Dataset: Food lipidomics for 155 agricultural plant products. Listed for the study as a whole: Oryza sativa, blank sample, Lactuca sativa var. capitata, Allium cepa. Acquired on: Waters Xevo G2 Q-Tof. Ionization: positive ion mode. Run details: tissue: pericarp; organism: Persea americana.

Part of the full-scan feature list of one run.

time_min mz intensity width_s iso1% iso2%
9.39 1002.905 1.3e3 6 96 -
9.39 171.149 1.1e3 9 - -
9.39 279.159 8.4e2 15 - -
9.39 129.100 1.3e3 5 - -
9.39 808.722 6.0e2 2 - -
9.39 1019.902 5.7e2 4 - -
9.39 142.124 4.5e2 13 - -
9.40 116.110 7.0e2 3 - -
9.40 848.782 6.6e2 6 - -
9.40 1004.924 6.3e2 4 - -
9.40 1062.878 5.8e2 7 - -
9.40 102.093 5.7e2 18 - -
9.40 680.618 4.9e2 2 - -
9.41 1006.850 8.6e2 11 - -
9.41 1004.826 6.8e2 2 - -
9.41 920.829 6.5e2 2 - -
9.41 955.835 6.1e2 4 - -
9.41 980.855 5.3e2 5 - -
9.41 849.754 5.1e2 6 - -
9.41 199.168 5.1e2 9 - -
9.41 371.100 4.8e2 16 - -
9.42 399.346 1.9e3 42 - -
9.42 851.783 1.1e3 9 - -
9.42 901.807 5.9e2 3 - -
9.43 858.758 1.5e3 6 - -
9.43 111.093 5.1e2 4 - -
9.45 680.628 2.4e3 6 - -
9.45 1083.704 1.6e3 6 62 -
9.45 1081.704 1.3e3 8 75 -
9.45 997.788 1.1e3 8 88 -
9.45 1007.864 8.2e2 9 - -
9.45 1021.865 6.0e2 10 - -
9.45 338.340 5.8e2 11 - -
9.45 1019.844 5.0e2 4 - -
9.47 893.810 2.1e3 11 - -
9.47 857.754 1.3e3 9 - -
9.47 1020.844 6.0e2 9 - -
9.49 899.744 1.6e3 5 - -
9.49 995.902 9.5e2 11 - -
9.49 901.741 5.2e2 10 - -
9.53 954.846 9.1e2 8 - -
9.53 251.181 7.0e2 8 - -
9.53 1005.887 6.5e2 13 - -
9.56 918.834 2.2e3 13 - -
9.56 975.866 2.0e3 9 - -
9.56 926.759 1.9e3 11 - -
9.56 960.861 1.5e3 9 - -
9.56 1018.858 1.2e3 12 - -
9.56 906.699 1.1e3 8 - -
9.56 1035.926 1.1e3 14 - -
9.56 949.864 1.1e3 11 - -
9.56 875.773 7.1e2 13 - -
9.56 900.789 6.9e2 21 - -
9.60 925.750 2.0e3 8 - -
9.60 1020.906 1.7e3 8 - -
9.60 818.769 1.5e3 7 - -
9.60 934.876 1.3e3 7 - -
9.60 819.772 1.3e3 6 - -
9.60 720.658 1.2e3 9 - -
9.60 384.347 6.2e2 16 - -
9.60 449.339 5.7e2 15 - -
9.63 944.855 1.4e3 16 - -
9.63 951.767 9.1e2 10 - -
9.63 943.844 5.9e2 14 - -
9.65 735.671 2.1e3 6 - -
9.65 936.804 1.8e3 10 40 -
9.65 736.685 1.5e3 10 50 -
9.65 427.379 1.0e3 9 - -
9.67 708.669 6.2e2 9 - -
9.67 371.314 5.3e2 20 - -
9.70 129.102 9.4e2 16 - -
9.70 867.801 5.9e2 10 - -
9.72 935.801 2.5e3 7 - -
9.72 958.847 8.3e2 12 - -
9.72 934.854 4.4e2 5 - -
9.73 164.921 4.7e2 5 - -
9.73 395.366 4.3e2 4 - -
9.73 1000.907 4.3e2 10 - -
9.74 810.727 8.4e2 4 - -
9.74 969.838 6.3e2 6 - -
9.74 957.885 6.0e2 5 - -
9.74 794.720 4.6e2 18 - -
9.75 848.754 1.1e3 7 - -
9.75 118.090 9.1e2 3 - -
9.75 891.806 5.9e2 3 - -
9.75 898.807 4.7e2 2 - -
9.75 917.822 4.6e2 4 - -
9.75 722.669 4.4e2 3 - -
9.75 852.797 4.3e2 7 - -
9.76 892.822 2.4e3 6 - -
9.77 851.801 4.9e2 2 - -
9.77 810.741 4.7e2 3 - -
9.78 545.509 8.9e2 6 52 -
9.78 933.872 8.1e2 3 - -
9.78 960.752 7.2e2 4 - -
9.78 866.790 5.6e2 4 - -
9.78 441.299 4.6e2 3 - -
9.78 968.861 1.2e3 4 65 -
9.78 188.959 1.7e3 12 - -
9.78 858.739 1.6e3 3 - -
9.78 875.767 1.1e3 2 - -
9.78 903.690 8.0e2 2 - -
9.78 859.729 7.6e2 2 - -
9.78 852.782 6.3e2 10 - -
9.78 903.789 5.7e2 4 - -
9.78 409.388 5.5e2 2 - -
9.78 901.803 4.5e2 2 - -
9.79 892.835 2.0e3 3 70 -
9.79 171.147 7.9e2 5 - -
9.79 822.745 6.8e2 2 66 -
9.79 959.754 4.6e2 2 - -
9.79 420.319 1.9e3 22 - -
9.79 392.285 1.8e3 6 - -
9.79 902.700 1.8e3 3 - -
9.80 427.374 1.6e3 8 38 -
9.80 904.820 1.0e3 5 - -
9.80 149.025 9.4e2 11 - -
9.80 449.338 7.5e2 2 - -
9.80 879.713 6.0e2 2 - -
9.80 825.759 5.4e2 10 - -
9.80 736.695 4.5e2 2 - -
9.81 102.095 7.0e2 2 - -
9.81 111.094 4.8e2 7 - -
9.81 158.152 5.1e2 1 - -
9.81 228.197 2.6e3 46 - -
9.81 874.777 2.5e3 6 - -
9.81 848.759 1.8e3 4 - -
9.81 876.814 1.7e3 2 - -
9.81 902.816 1.4e3 10 51 -
9.81 931.851 1.3e3 2 - -
9.81 444.389 6.8e2 3 - -
9.81 880.730 6.4e2 2 - -
9.81 846.750 6.3e2 3 - -
9.81 872.766 6.2e2 8 58 -
9.81 959.852 6.0e2 3 - -
9.81 413.268 5.6e2 5 - -
9.81 917.803 5.5e2 2 - -
9.81 905.833 5.3e2 2 - -
9.81 338.339 4.8e2 9 - -
9.81 820.723 4.4e2 6 - -
9.82 858.733 2.0e3 3 27 -
9.82 392.281 1.6e3 2 - -
9.82 879.697 1.0e3 1 - -
9.82 171.150 8.7e2 11 - -
9.82 279.160 6.5e2 5 - -
9.83 114.093 1.7e3 6 - -
9.83 517.289 5.8e2 3 - -
9.83 961.836 4.8e2 2 - -
9.83 880.816 8.5e2 2 49 -
9.83 959.874 6.7e2 7 74 -
9.83 116.105 5.3e2 2 - -
9.83 920.870 4.9e2 3 - -
9.84 879.719 9.7e2 4 70 -
9.84 875.775 8.3e2 4 - -
9.84 824.750 7.4e2 5 - -
9.84 878.807 6.3e2 6 - -
9.84 810.728 6.2e2 2 - -
9.84 142.941 5.5e2 17 - -
9.84 915.784 5.4e2 4 - -
9.84 124.078 4.7e2 7 - -
9.84 997.883 4.6e2 4 - -
9.84 450.359 4.5e2 2 - -
9.84 898.829 2.3e3 3 - -
9.84 399.345 2.0e3 22 - -
9.84 279.155 9.9e2 1 - -
9.84 1006.894 9.6e2 3 - -
9.84 441.301 5.1e2 3 - -
9.84 102.095 5.0e2 2 - -
9.85 695.636 7.3e2 1 - -
9.85 128.109 5.0e2 15 - -
9.85 478.386 4.8e2 4 - -
9.85 251.184 4.6e2 6 - -
9.85 1021.868 1.2e3 1 - -
9.85 708.664 1.2e3 4 - -
9.85 902.799 9.5e2 2 - -
9.85 796.713 6.5e2 3 - -
9.85 881.742 6.4e2 2 - -
9.85 902.835 5.8e2 3 - -
9.85 116.109 5.6e2 10 - -
9.86 1006.884 1.2e3 2 - -
9.86 195.124 8.3e2 2 - -
9.86 400.347 5.9e2 7 - -
9.86 427.380 1.2e3 5 - -
9.86 822.750 6.6e2 2 - -
9.86 164.919 5.5e2 2 - -
9.86 107.968 4.8e2 3 - -
9.87 958.851 1.6e3 2 - -
9.87 149.022 7.6e2 2 - -
9.87 810.742 4.9e2 2 - -
9.87 925.812 4.8e2 3 - -
9.87 1021.888 2.3e3 1 - -
9.87 156.115 1.0e3 1 - -
9.87 1007.890 7.6e2 4 - -
9.87 441.292 4.7e2 2 - -
9.88 848.770 9.2e2 2 87 -
9.88 421.326 5.3e2 2 - -
9.88 939.810 4.3e2 2 - -
9.88 998.903 7.2e2 4 - -
9.88 917.816 6.6e2 3 - -
9.89 920.856 9.9e2 3 - -
